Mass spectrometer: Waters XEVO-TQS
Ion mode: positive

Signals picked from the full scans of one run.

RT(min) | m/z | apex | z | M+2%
7.26 | 458.382 | 1.2e8 | - | -
7.26 | 251.443 | 1.2e8 | - | -
7.26 | 362.471 | 1.1e8 | - | -
7.26 | 253.620 | 1.1e8 | - | -
7.26 | 254.197 | 1.1e8 | - | -
7.26 | 363.240 | 1.1e8 | - | -
7.26 | 458.062 | 1.1e8 | - | -
7.26 | 635.019 | 1.1e8 | - | -
7.26 | 457.998 | 1.1e8 | - | -
7.26 | 634.955 | 1.1e8 | - | -
7.26 | 363.304 | 1.0e8 | - | -
7.26 | 253.556 | 1.0e8 | - | -
7.26 | 254.261 | 9.6e7 | - | -
7.26 | 635.083 | 9.5e7 | - | -
7.26 | 635.147 | 9.0e7 | - | -
7.26 | 253.492 | 9.0e7 | - | -
7.26 | 254.325 | 8.1e7 | - | -
7.29 | 571.511 | 1.3e8 | - | -
7.29 | 571.575 | 1.3e8 | - | -
7.29 | 571.639 | 1.3e8 | - | -
7.29 | 571.703 | 1.3e8 | - | -
7.29 | 571.767 | 1.3e8 | - | -
7.29 | 571.831 | 1.3e8 | - | -
7.29 | 571.895 | 1.3e8 | - | -
7.29 | 571.959 | 1.3e8 | - | -
7.29 | 572.023 | 1.3e8 | - | -
7.29 | 572.087 | 1.3e8 | - | -
7.29 | 572.215 | 1.3e8 | - | -
7.29 | 572.151 | 1.3e8 | - | -
7.29 | 569.974 | 1.3e8 | - | -
7.29 | 570.038 | 1.3e8 | - | -
7.29 | 570.102 | 1.3e8 | - | -
7.29 | 570.166 | 1.3e8 | - | -
7.29 | 570.230 | 1.3e8 | - | -
7.29 | 570.294 | 1.3e8 | - | -
7.29 | 570.358 | 1.3e8 | - | -
7.29 | 571.383 | 1.3e8 | - | -
7.29 | 571.447 | 1.3e8 | - | -
7.29 | 569.910 | 1.3e8 | - | -
7.29 | 569.462 | 1.3e8 | - | -
7.29 | 569.526 | 1.3e8 | - | -
7.29 | 569.590 | 1.3e8 | - | -
7.29 | 569.654 | 1.3e8 | - | -
7.29 | 569.718 | 1.3e8 | - | -
7.29 | 569.782 | 1.3e8 | - | -
7.29 | 569.846 | 1.3e8 | - | -
7.29 | 570.422 | 1.3e8 | - | -
7.29 | 570.486 | 1.3e8 | - | -
7.29 | 570.550 | 1.3e8 | - | -
7.29 | 570.614 | 1.2e8 | - | -
7.29 | 570.678 | 1.1e8 | - | -
7.43 | 573.815 | 1.3e8 | - | -
7.43 | 573.944 | 1.3e8 | - | -
7.43 | 574.264 | 1.3e8 | - | -
7.43 | 572.855 | 1.3e8 | - | -
7.43 | 572.919 | 1.3e8 | - | -
7.43 | 572.983 | 1.3e8 | - | -
7.43 | 573.047 | 1.3e8 | - | -
7.43 | 573.111 | 1.3e8 | - | -
7.43 | 573.175 | 1.3e8 | - | -
7.43 | 595.839 | 1.3e8 | - | -
7.43 | 595.903 | 1.3e8 | - | -
7.43 | 595.967 | 1.3e8 | - | -
7.43 | 596.031 | 1.3e8 | - | -
7.43 | 596.095 | 1.3e8 | - | -
7.43 | 595.775 | 1.3e8 | - | -
7.43 | 595.711 | 1.3e8 | - | -
7.43 | 594.943 | 1.3e8 | - | -
7.43 | 595.006 | 1.3e8 | - | -
7.43 | 595.071 | 1.3e8 | - | -
7.43 | 595.199 | 1.3e8 | - | -
7.43 | 595.263 | 1.3e8 | - | -
7.43 | 595.647 | 1.3e8 | - | -
7.46 | 573.495 | 1.3e8 | - | -
7.46 | 573.559 | 1.3e8 | - | -
7.46 | 573.623 | 1.3e8 | - | -
7.46 | 573.688 | 1.3e8 | - | -
7.46 | 573.431 | 1.3e8 | - | -
7.46 | 573.367 | 1.3e8 | - | -
7.46 | 573.239 | 1.3e8 | - | -
7.46 | 573.303 | 1.3e8 | - | -
7.49 | 361.383 | 1.3e8 | - | -
7.49 | 584.379 | 1.0e8 | - | -
7.49 | 584.443 | 9.9e7 | - | -
7.49 | 584.315 | 9.1e7 | - | -
7.49 | 584.251 | 9.0e7 | - | -
7.49 | 584.507 | 9.0e7 | - | -
7.49 | 628.553 | 8.9e7 | - | -
7.49 | 584.187 | 8.9e7 | - | -
7.49 | 584.123 | 8.7e7 | - | -
7.49 | 584.571 | 8.3e7 | - | -
7.49 | 584.635 | 7.7e7 | - | -
7.49 | 584.059 | 7.7e7 | - | -
7.53 | 688.604 | 1.3e8 | - | -
7.53 | 688.476 | 1.3e8 | - | -
7.53 | 688.412 | 1.3e8 | - | -
7.53 | 688.348 | 1.3e8 | - | -
7.53 | 688.284 | 1.3e8 | - | -
7.53 | 688.220 | 1.3e8 | - | -
7.53 | 688.156 | 1.3e8 | - | -
7.53 | 688.092 | 1.3e8 | - | -
7.53 | 688.028 | 1.3e8 | - | -
7.53 | 687.964 | 1.3e8 | - | -
7.53 | 688.540 | 1.3e8 | - | -
7.53 | 540.204 | 1.0e8 | - | -
7.53 | 540.332 | 1.0e8 | - | -
7.53 | 540.268 | 9.9e7 | - | -
7.53 | 540.396 | 9.8e7 | - | -
7.53 | 540.524 | 9.6e7 | - | -
7.53 | 540.460 | 9.6e7 | - | -
7.53 | 540.140 | 8.9e7 | - | -
7.53 | 540.588 | 8.6e7 | - | -
7.53 | 540.076 | 8.1e7 | - | -
7.53 | 540.012 | 7.8e7 | - | -
7.53 | 540.652 | 7.8e7 | - | -
7.56 | 496.348 | 9.2e7 | - | -
7.56 | 496.412 | 8.2e7 | - | -
7.56 | 496.220 | 7.9e7 | - | -
7.56 | 496.477 | 7.9e7 | - | -
7.56 | 496.284 | 7.9e7 | - | -
7.56 | 496.541 | 7.7e7 | - | -
7.56 | 496.156 | 7.6e7 | - | -
7.63 | 686.491 | 7.6e7 | - | -
7.66 | 359.526 | 1.3e8 | - | -
7.66 | 642.446 | 8.4e7 | - | -
7.66 | 642.382 | 7.8e7 | - | -
7.66 | 642.510 | 7.8e7 | - | -
7.66 | 642.318 | 7.8e7 | - | -
7.70 | 598.400 | 9.6e7 | - | -
7.70 | 598.080 | 8.8e7 | - | -
7.70 | 598.464 | 8.6e7 | - | -
7.70 | 598.336 | 8.6e7 | - | -
7.70 | 598.272 | 8.5e7 | - | -
7.70 | 598.528 | 8.4e7 | - | -
7.70 | 598.208 | 8.3e7 | - | -
7.70 | 598.592 | 8.3e7 | - | -
7.70 | 598.144 | 8.0e7 | - | -
7.94 | 359.526 | 1.3e8 | - | -
8.00 | 359.846 | 1.3e8 | - | -
8.00 | 359.718 | 1.3e8 | - | -
8.04 | 359.654 | 1.3e8 | - | -
8.04 | 359.782 | 1.3e8 | - | -
8.04 | 360.038 | 1.3e8 | - | -
8.04 | 360.102 | 1.3e8 | - | -
8.04 | 359.974 | 1.3e8 | - | -
8.04 | 359.910 | 1.3e8 | - | -
8.04 | 359.590 | 1.3e8 | - | -
8.04 | 361.447 | 1.3e8 | - | -
8.07 | 361.575 | 1.3e8 | - | -
8.07 | 361.639 | 1.3e8 | - | -
8.07 | 360.166 | 1.3e8 | - | -
8.07 | 360.230 | 1.3e8 | - | -
8.11 | 360.358 | 1.3e8 | - | -
8.11 | 278.849 | 8.6e7 | - | -
8.11 | 279.041 | 8.6e7 | - | -
8.11 | 278.977 | 8.4e7 | - | -
8.11 | 278.913 | 8.1e7 | - | -
8.14 | 361.703 | 1.3e8 | - | -
8.14 | 279.105 | 8.8e7 | - | -
8.14 | 279.169 | 8.4e7 | - | -
8.14 | 278.785 | 8.1e7 | - | -
8.17 | 362.984 | 1.3e8 | - | -
8.24 | 361.895 | 1.3e8 | - | -
8.24 | 361.959 | 1.3e8 | - | -
8.24 | 362.087 | 1.3e8 | - | -
8.24 | 361.511 | 1.3e8 | - | -
8.24 | 360.294 | 1.3e8 | - | -
8.24 | 363.048 | 1.3e8 | - | -
8.24 | 363.112 | 1.3e8 | - | -
8.24 | 362.919 | 1.3e8 | - | -
8.24 | 358.374 | 1.3e8 | - | -
8.24 | 362.856 | 1.3e8 | - | -
8.24 | 362.791 | 1.3e8 | - | -
8.24 | 363.176 | 1.3e8 | - | -
8.24 | 362.727 | 1.3e8 | - | -
8.24 | 362.663 | 1.2e8 | - | -
8.24 | 362.599 | 1.2e8 | - | -
8.24 | 362.535 | 1.2e8 | - | -
8.28 | 144.952 | 1.3e8 | - | -
8.28 | 360.166 | 1.3e8 | - | -
8.28 | 360.102 | 1.3e8 | - | -
8.31 | 513.187 | 1.3e8 | - | -
8.31 | 513.059 | 1.3e8 | - | -
8.31 | 513.251 | 1.3e8 | - | -
8.31 | 513.571 | 1.3e8 | - | -
8.31 | 513.635 | 1.3e8 | - | -
8.31 | 513.507 | 1.3e8 | - | -
8.31 | 513.827 | 1.3e8 | - | -
8.31 | 513.763 | 1.3e8 | - | -
8.31 | 513.379 | 1.3e8 | - | -
8.31 | 513.443 | 1.3e8 | - | -
8.31 | 513.315 | 1.3e8 | - | -
8.34 | 144.632 | 1.3e8 | - | -
8.34 | 144.696 | 1.3e8 | - | -
8.34 | 144.760 | 1.3e8 | - | -
8.34 | 144.824 | 1.3e8 | - | -
8.34 | 144.888 | 1.3e8 | - | -
8.34 | 145.016 | 1.3e8 | - | -
8.34 | 145.080 | 1.3e8 | - | -
8.34 | 145.144 | 1.3e8 | - | -
